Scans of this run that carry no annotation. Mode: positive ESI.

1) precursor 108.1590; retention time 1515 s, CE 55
strong (>30%): 85.2465 73.3491 104.8135 92.4406 92.0760 94.9409 76.7836 83.2399 81.1750 63.0158 51.1124

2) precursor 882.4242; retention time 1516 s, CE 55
strong (>30%): 380.1939 365.3683 332.7453 322.7134 103.9187 86.0521

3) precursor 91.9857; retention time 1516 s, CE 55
strong (>30%): 71.1486 66.3166

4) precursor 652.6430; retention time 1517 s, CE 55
strong (>30%): 376.0215 183.0965 73.6119 50.1928 58.1075 63.7571 70.0959

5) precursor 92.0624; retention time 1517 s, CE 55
strong (>30%): 73.0434 61.9277 53.7580 65.3680

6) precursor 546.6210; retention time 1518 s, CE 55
strong (>30%): 75.9759 163.0237 466.5316 466.4543 72.0451 54.9135 65.8854

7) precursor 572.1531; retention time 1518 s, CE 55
strong (>30%): 332.2785 392.2027 72.9217 73.8882 57.8977

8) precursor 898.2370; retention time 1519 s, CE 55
strong (>30%): 575.5671 814.2994 755.9073 136.1624 62.9191

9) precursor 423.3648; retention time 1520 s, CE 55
strong (>30%): 63.7068 104.6040 116.0328 153.6664 57.1021 53.5045

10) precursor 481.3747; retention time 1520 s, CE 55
strong (>30%): 158.0156 374.9038 104.1262 131.1507 109.0974 72.0601

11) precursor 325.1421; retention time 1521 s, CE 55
strong (>30%): 257.9760 117.5528 91.1900 233.5684 179.9930 65.5291 73.3669 68.5743 62.1275

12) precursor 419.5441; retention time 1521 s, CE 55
strong (>30%): 402.2522 330.6025 91.1929 185.4001 72.8089 70.3144 76.9936 83.7805

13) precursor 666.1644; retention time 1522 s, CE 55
strong (>30%): 375.1903 502.9082 197.9496 64.8893 56.9697

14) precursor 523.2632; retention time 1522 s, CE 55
strong (>30%): 138.0577 239.1490 122.0284 70.9497 342.1581 91.9551 398.4662 165.0166

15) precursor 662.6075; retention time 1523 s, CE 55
strong (>30%): 336.3138 431.1440 63.9147 85.0257 383.3608 365.4266 81.9105 52.9409

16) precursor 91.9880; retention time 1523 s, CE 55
strong (>30%): 61.4023 55.7923 51.5686

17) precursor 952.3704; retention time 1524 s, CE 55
strong (>30%): 216.4285 70.3675 93.6202 111.1784 79.7872 159.8129 69.1118 407.8730 120.3229 136.6199 93.3576 93.4006 67.8758

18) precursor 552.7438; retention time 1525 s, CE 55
strong (>30%): 119.0923 213.9895 99.8997 465.9850 110.9878

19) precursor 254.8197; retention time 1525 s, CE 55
strong (>30%): 194.4978 199.3784 65.5297 116.7974 55.4920

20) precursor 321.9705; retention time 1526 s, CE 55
strong (>30%): 125.9277 89.9996 85.0457 70.9787

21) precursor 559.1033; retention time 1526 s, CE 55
strong (>30%): 314.7584 141.5219 70.2148 64.4127 52.9397

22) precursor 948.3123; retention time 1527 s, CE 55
strong (>30%): 327.9131 170.0547 348.8023 182.9634 461.8246 67.0182 436.5282

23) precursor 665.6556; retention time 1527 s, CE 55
strong (>30%): 445.4024 140.7503 228.6525 86.2859 407.7926 292.4485 145.2878 249.6926 398.4814 94.2238 94.5985 52.5324 73.7551 66.6394

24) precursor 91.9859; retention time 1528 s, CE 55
strong (>30%): 54.5137 83.7898 61.5756 50.3851

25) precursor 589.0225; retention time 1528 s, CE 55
strong (>30%): 278.9799 216.9621 498.9418 256.1172 367.0268 429.4171 179.7783 561.8993 347.4151 310.2856 319.0711 487.3211 582.7108 329.3218

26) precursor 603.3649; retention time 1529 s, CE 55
strong (>30%): 601.1824 405.2156 578.6558 92.9403 92.9339

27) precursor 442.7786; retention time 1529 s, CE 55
strong (>30%): 306.6603 105.3859 400.1029 93.3700 109.1468 56.7551 79.6015 67.5767 118.1522 58.8011 70.3074 83.3963 77.8399

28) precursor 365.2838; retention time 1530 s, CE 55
strong (>30%): 114.4520 61.8740 115.2950 109.3677 150.0705 50.5611 55.3485 52.5911

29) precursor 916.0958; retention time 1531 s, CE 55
strong (>30%): 353.4329 800.3616 707.6346 115.0731 243.1915 178.2283 142.1231

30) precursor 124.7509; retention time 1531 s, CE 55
strong (>30%): 77.6168 80.5433 50.3821

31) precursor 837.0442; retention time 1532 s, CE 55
strong (>30%): 645.9410 412.2691 352.1366 575.5634 512.9597 141.8549

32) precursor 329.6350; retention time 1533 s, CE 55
strong (>30%): 53.2176 107.6210 74.2316 201.0983 73.6711

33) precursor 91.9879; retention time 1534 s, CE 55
strong (>30%): 62.0790 55.3667

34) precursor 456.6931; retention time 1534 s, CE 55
strong (>30%): 260.0884 171.4562 271.3915 59.8611 93.7914 59.7441 68.9958 86.7828 131.6265

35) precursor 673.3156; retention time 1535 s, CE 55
strong (>30%): 124.8972 58.5937 79.8472 51.5213 52.1704

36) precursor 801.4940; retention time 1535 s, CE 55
strong (>30%): 695.4229 311.1094 128.0596 255.3158 231.2127

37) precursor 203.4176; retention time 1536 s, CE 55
strong (>30%): 115.3628 108.6520 67.3222 78.8052 73.5228 87.6775 62.6168 50.1259 51.2558 54.4590

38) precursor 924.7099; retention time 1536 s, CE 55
strong (>30%): 550.7615 295.8291 500.2672 439.4854 456.8194 179.9153 262.9923 68.9936

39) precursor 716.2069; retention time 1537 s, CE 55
strong (>30%): 457.5714 310.6194 528.2676 179.9306 158.7374 60.8644 72.3418 469.1971

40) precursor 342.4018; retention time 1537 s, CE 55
strong (>30%): 176.4503 78.7994 164.6940 202.3726 163.5763 80.4711 162.3705 115.6117 60.1726 53.4082 70.7495 54.2560 53.4179

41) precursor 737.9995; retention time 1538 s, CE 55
strong (>30%): 277.0876 321.1475 141.9023 622.7557 630.5726 88.1034 64.0956

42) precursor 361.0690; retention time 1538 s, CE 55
strong (>30%): 297.8560 58.1616 230.5446 167.1686 253.9634 110.3442 67.6129 50.1414

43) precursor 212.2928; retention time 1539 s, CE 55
strong (>30%): 169.0691 101.9008 139.0949 189.2248

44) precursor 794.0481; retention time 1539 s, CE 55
strong (>30%): 247.1951 64.5992 55.6275 108.7300 72.7484 57.8162 56.0764

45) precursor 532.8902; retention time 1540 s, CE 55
strong (>30%): 172.2110 193.4838 175.3333 437.7336 52.2300 129.5684 58.1758 88.5912 108.0083 60.2861

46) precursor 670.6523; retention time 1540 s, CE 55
strong (>30%): 94.7717 256.9350 91.9868 83.1140 239.3822 60.1599 52.2647 53.7631 93.5959 79.5818 61.8577 59.4009

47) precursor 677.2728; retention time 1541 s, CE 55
strong (>30%): 520.4244 267.7363 148.0580 127.1388 51.9434 81.0178

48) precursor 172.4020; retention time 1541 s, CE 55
strong (>30%): 86.4958 54.2282 74.9803 132.7784 108.6885 91.4297 58.7907 54.0320

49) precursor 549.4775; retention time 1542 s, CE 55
strong (>30%): 195.9832 387.1957 453.2354 417.2806 517.0483 242.8960 82.9093 58.0802 55.9627

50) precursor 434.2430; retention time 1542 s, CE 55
strong (>30%): 350.9722 278.0874 365.3535 87.9994 61.9469 61.0819

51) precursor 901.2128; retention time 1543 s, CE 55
strong (>30%): 715.5624 273.0020 664.5325 198.9387

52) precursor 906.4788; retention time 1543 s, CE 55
strong (>30%): 319.6628 135.5772 410.2634 183.1600 85.4587 134.4337 67.2179 84.4640

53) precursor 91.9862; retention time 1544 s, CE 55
strong (>30%): 50.9774 55.6864 80.5440 89.8015 65.2220

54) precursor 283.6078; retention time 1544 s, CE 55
strong (>30%): 93.1402 153.3022 108.7121 262.7941 123.2729 145.9444 110.7221 58.5940

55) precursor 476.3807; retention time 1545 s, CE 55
strong (>30%): 469.0537 400.1005 93.1264 133.0332 60.9345 68.8833

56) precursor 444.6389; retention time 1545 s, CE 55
strong (>30%): 282.3394 383.3545 270.9653 222.0008 236.1499

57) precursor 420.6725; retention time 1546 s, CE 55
strong (>30%): 212.2289 270.0865 135.5864 85.1506 177.7938 63.4929

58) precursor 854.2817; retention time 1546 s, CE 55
strong (>30%): 679.3326 270.9109 567.2860 252.1151 164.1894

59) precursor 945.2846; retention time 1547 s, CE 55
strong (>30%): 814.0859 91.9861 69.8046 138.4930 226.3879 78.7832 80.4535 105.4340

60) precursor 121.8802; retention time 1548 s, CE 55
strong (>30%): 118.9806 71.0916 74.5553 108.0148 73.7734 52.8890

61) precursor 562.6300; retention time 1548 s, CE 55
strong (>30%): 116.9153 532.1050 205.0424 85.1044 71.0339

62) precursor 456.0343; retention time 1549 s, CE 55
strong (>30%): 134.8855 324.1561 76.0676 177.0069 129.0927 56.9212

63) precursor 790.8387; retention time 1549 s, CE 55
strong (>30%): 476.2198 505.6767 274.1393 81.9061 476.7393 192.9816 616.2791 61.9477

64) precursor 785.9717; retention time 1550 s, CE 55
strong (>30%): 285.7114 117.9722 112.0038 171.7891

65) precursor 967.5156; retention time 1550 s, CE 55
strong (>30%): 724.9917 713.8706 936.4575 685.9678 824.0219 585.0554 316.9948

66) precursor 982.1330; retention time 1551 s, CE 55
strong (>30%): 875.6339 891.8534 898.2095 322.9546

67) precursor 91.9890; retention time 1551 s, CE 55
strong (>30%): 50.3328 59.4139 66.9615 51.9453

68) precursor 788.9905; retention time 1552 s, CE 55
strong (>30%): 78.2731 394.1067 86.4325 131.5193 78.4176

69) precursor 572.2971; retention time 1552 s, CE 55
strong (>30%): 93.3333 362.3387 70.3681 74.5749 166.0368 288.2303 182.3516 83.5243

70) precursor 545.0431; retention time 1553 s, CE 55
strong (>30%): 400.2849 82.0249 88.1167 75.0571

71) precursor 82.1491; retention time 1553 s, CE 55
strong (>30%): 67.9166 69.9200 70.9504 50.0542

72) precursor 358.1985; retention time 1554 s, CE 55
strong (>30%): 259.1988 190.2169 229.0665 290.0908 148.0462 99.9412 346.1297 85.9643

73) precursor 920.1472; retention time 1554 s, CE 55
strong (>30%): 566.5563 141.0179 118.4020 213.6513 115.5922 109.2965 86.5518

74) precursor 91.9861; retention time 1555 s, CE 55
strong (>30%): 50.3557 52.7247

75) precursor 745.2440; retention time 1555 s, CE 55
strong (>30%): 724.3237 446.4228 82.9442 614.3996 452.6540 140.1247 505.4501 526.2394 145.0639 57.9946

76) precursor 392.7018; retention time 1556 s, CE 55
strong (>30%): 157.1104 118.9096 65.9408 343.3067

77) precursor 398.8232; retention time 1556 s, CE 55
strong (>30%): 140.1727 67.1893 163.2057 68.0924 57.8287

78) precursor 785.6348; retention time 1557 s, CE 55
strong (>30%): 676.9400 668.5850 84.0489 435.0703

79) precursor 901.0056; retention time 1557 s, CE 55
strong (>30%): 339.7550 86.0426 500.1469 528.7720 868.2894 552.1422 126.0976

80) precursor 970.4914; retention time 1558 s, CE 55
strong (>30%): 324.0489 449.7923 736.3293 69.5308

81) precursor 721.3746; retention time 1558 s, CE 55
strong (>30%): 718.1399 158.1829 282.8123 461.0803

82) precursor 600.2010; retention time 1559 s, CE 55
strong (>30%): 203.8226 70.0908 50.9128 62.9389

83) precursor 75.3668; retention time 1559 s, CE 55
strong (>30%): 54.3799 72.2920 52.4635 53.5625

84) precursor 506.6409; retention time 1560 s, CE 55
strong (>30%): 482.9264 314.8430 209.0603 137.0620 59.0293

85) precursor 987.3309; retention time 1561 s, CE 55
strong (>30%): 650.7321 966.9553 195.2157 232.8059 76.9048 775.4600 152.9056 278.2492 69.9180

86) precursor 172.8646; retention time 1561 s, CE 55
strong (>30%): 68.5326 114.2983 162.0785 60.1071

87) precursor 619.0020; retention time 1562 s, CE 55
strong (>30%): 576.2739 348.6805 382.9969 102.0958

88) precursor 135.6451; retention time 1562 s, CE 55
strong (>30%): 72.4146 78.9879 118.7244 65.7779 51.2387 70.1795 54.1371

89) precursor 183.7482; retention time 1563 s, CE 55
strong (>30%): 57.6766 91.4689 65.0140 68.8214 129.7924 95.4340 91.5019 65.7588 56.4120 71.1867 54.5398 51.3719

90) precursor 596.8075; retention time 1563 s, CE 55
strong (>30%): 445.4786 83.7740 471.0553 266.8113 69.3445 63.7950 55.2878

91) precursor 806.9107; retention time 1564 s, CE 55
strong (>30%): 241.9816 318.8085 230.2466 583.7183 139.9471 74.1074 216.8368 76.9108 71.0407

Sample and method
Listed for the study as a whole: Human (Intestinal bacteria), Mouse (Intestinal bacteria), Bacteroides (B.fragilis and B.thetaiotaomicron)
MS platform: Thermo Q-Exactive HF
Study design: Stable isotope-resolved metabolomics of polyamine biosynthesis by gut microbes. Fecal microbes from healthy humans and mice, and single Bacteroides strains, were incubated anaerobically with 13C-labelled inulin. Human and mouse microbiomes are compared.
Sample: material: microbial cells; time: 24 h; method: Fmoc-derivatization-LC-HRMS; treatment: 13C-labelled inulin tracer; sample source: Human feces
Data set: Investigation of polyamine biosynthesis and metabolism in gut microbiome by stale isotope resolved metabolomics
